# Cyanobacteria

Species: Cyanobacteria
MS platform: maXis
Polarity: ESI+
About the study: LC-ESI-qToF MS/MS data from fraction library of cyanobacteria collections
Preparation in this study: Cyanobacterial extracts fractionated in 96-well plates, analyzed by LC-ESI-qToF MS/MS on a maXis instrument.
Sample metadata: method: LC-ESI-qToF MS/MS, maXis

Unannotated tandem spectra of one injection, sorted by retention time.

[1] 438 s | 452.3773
163.146  6% | 173.121  10% | 182.128  6% | 221.191  20% | 253.185  7% | 271.188  7% | 273.108  6% | 308.247  100% | 308.749  37% | 309.247  12% | 310.741  6% | 327.221  7% | 328.224  12% | 346.236  8%

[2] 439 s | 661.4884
240.879  7% | 305.835  8% | 327.219  20% | 328.225  9% | 345.236  9% | 373.224  32% | 373.297  12% | 374.226  13% | 376.319  100% | 377.321  39% | 391.235  10% | 511.760  7% | 517.406  10% | 525.189  7%

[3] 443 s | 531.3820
147.051  9% | 229.060  7% | 240.960  8% | 277.202  7% | 410.143  9% | 462.233  7% | 470.792  9% | 475.976  9% | 491.226  7% | 496.787  7% | 502.870  8% | 511.328  9% | 511.527  9% | 531.387  100%

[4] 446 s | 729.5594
143.070  7% | 226.951  7% | 274.142  8% | 275.105  8% | 292.200  7% | 311.255  69% | 312.259  12% | 315.154  9% | 343.186  8% | 441.294  100% | 442.301  38% | 606.739  9% | 631.251  7% | 727.435  8%

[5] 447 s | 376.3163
153.005  6% | 292.128  5% | 304.104  4% | 306.135  5% | 308.675  4% | 308.910  5% | 311.256  10% | 315.992  5% | 323.183  5% | 331.952  5% | 359.867  5% | 374.222  13% | 374.298  7% | 376.318  100%

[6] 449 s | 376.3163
135.122  5% | 140.003  5% | 140.963  4% | 148.018  5% | 239.883  6% | 249.205  10% | 307.160  5% | 311.248  5% | 321.076  5% | 342.193  6% | 346.242  9% | 374.225  8% | 374.301  15% | 376.317  100%

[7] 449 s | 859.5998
219.035  9% | 315.158  17% | 316.169  9% | 370.164  11% | 392.310  10% | 441.298  100% | 442.300  53% | 443.296  12% | 448.206  25% | 572.961  9% | 635.810  9% | 639.242  11% | 762.295  9% | 859.603  19%

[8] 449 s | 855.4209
200.112  10% | 221.132  9% | 297.998  10% | 392.309  10% | 398.230  16% | 441.296  100% | 442.301  25% | 444.296  9% | 448.201  10% | 448.240  10% | 513.220  10% | 611.711  9% | 853.571  9% | 855.427  15%

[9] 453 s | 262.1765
113.095  7% | 119.085  7% | 123.113  7% | 134.946  7% | 181.107  6% | 189.199  7% | 203.849  8% | 206.037  7% | 207.044  8% | 207.132  7% | 219.099  10% | 238.159  7% | 245.134  6% | 262.178  100%

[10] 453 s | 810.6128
221.171  6% | 262.177  44% | 263.182  13% | 264.198  5% | 374.294  5% | 375.302  5% | 392.312  100% | 393.314  25% | 441.295  8%

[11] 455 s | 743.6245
107.088  5% | 133.845  4% | 142.159  6% | 262.175  11% | 325.267  7% | 339.332  4% | 369.290  8% | 370.303  5% | 374.303  100% | 375.307  15% | 376.188  5% | 376.318  6% | 377.334  5% | 392.312  9%

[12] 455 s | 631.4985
257.084  4% | 262.178  100% | 263.118  8% | 263.180  12% | 264.180  8% | 375.302  5% | 392.313  45% | 393.318  31% | 628.464  5%

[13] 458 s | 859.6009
133.105  6% | 219.139  7% | 223.986  6% | 281.066  6% | 328.184  6% | 371.168  6% | 383.061  6% | 408.303  7% | 422.346  6% | 432.651  6% | 437.192  9% | 441.294  100% | 442.296  30% | 443.306  13%

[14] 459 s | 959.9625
135.831  10% | 243.944  7% | 268.952  7% | 280.119  7% | 450.263  6% | 588.782  7% | 590.362  7% | 712.319  7% | 851.684  7% | 873.907  6% | 880.852  6% | 914.865  7% | 948.528  6% | 959.963  100%

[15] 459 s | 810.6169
99.984  10% | 221.176  15% | 225.167  7% | 250.176  8% | 262.179  45% | 263.182  10% | 281.173  7% | 374.298  8% | 392.311  100% | 393.316  35% | 394.321  11% | 441.300  10% | 721.507  7% | 764.164  7%

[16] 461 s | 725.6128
128.958  6% | 187.116  5% | 211.145  5% | 307.153  5% | 311.253  12% | 351.115  6% | 352.321  5% | 374.302  100% | 375.306  26% | 376.314  9% | 441.296  24% | 474.280  5% | 508.739  6% | 623.916  6%

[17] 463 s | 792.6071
262.188  4% | 370.294  7% | 374.303  100% | 375.304  39% | 376.312  10% | 694.230  4%

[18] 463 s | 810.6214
137.077  7% | 188.925  9% | 191.883  8% | 226.951  7% | 239.150  7% | 262.179  47% | 263.186  13% | 296.163  11% | 341.139  8% | 374.300  14% | 392.314  100% | 393.317  21% | 411.325  9% | 716.016  11%

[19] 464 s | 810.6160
151.941  10% | 197.102  10% | 205.055  10% | 206.143  10% | 262.183  32% | 263.180  11% | 301.140  9% | 374.305  14% | 392.312  100% | 393.311  63% | 394.307  18% | 482.101  13% | 489.348  12% | 764.209  10%

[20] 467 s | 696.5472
181.120  4% | 222.181  5% | 277.182  4% | 278.173  5% | 288.935  5% | 315.151  7% | 357.239  5% | 392.313  14% | 393.314  10% | 394.313  6% | 441.297  100% | 442.299  49% | 443.300  7% | 693.456  6%

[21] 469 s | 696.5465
150.089  7% | 163.118  10% | 190.013  7% | 250.180  7% | 262.175  15% | 277.176  9% | 288.918  10% | 375.298  7% | 392.309  27% | 441.295  100% | 442.297  28% | 490.278  7% | 601.221  6% | 693.466  11%

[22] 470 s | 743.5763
315.154  7% | 323.237  4% | 325.271  11% | 326.272  5% | 374.297  5% | 439.290  5% | 441.050  4% | 441.297  100% | 442.302  37% | 443.303  4% | 444.315  5% | 482.315  4%

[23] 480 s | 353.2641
175.150  4% | 195.198  3% | 210.186  4% | 220.925  5% | 224.191  3% | 232.930  3% | 331.301  5% | 332.303  3% | 335.296  6% | 336.291  5% | 338.340  4% | 350.958  3% | 351.289  4% | 353.267  100%

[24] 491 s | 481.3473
109.099  1% | 119.091  2% | 280.265  2% | 284.295  1% | 328.995  1% | 350.880  2% | 405.244  2% | 434.080  2% | 441.205  2% | 441.296  15% | 442.295  4% | 443.301  2% | 479.335  1% | 481.349  100%

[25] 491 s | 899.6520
441.295  22% | 442.303  8% | 481.351  100% | 482.352  38% | 483.350  8% | 484.351  5%

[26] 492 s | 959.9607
223.138  8% | 226.948  8% | 272.050  8% | 441.291  8% | 459.264  7% | 482.325  8% | 577.329  10% | 783.767  8% | 819.882  8% | 847.606  7% | 863.237  8% | 888.733  7% | 915.353  9% | 959.962  100%

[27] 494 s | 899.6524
441.295  17% | 442.305  6% | 481.351  100% | 482.353  27% | 483.355  4%

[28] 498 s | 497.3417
139.038  24% | 158.963  8% | 169.050  8% | 185.041  12% | 200.068  7% | 216.929  6% | 217.067  7% | 226.950  9% | 229.064  8% | 304.271  7% | 479.333  6% | 494.564  44% | 495.564  24% | 497.342  100%

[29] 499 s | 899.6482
311.062  10% | 340.129  11% | 412.214  10% | 430.907  9% | 441.301  24% | 443.301  9% | 479.335  94% | 480.338  30% | 481.348  100% | 482.353  30% | 497.346  15% | 663.935  12% | 809.406  10% | 897.674  10%

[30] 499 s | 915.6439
139.038  15% | 185.036  11% | 229.067  11% | 229.088  11% | 441.299  19% | 442.306  14% | 479.335  11% | 494.559  24% | 497.344  100% | 498.344  35% | 499.353  12% | 501.355  11% | 677.970  11% | 789.984  14%
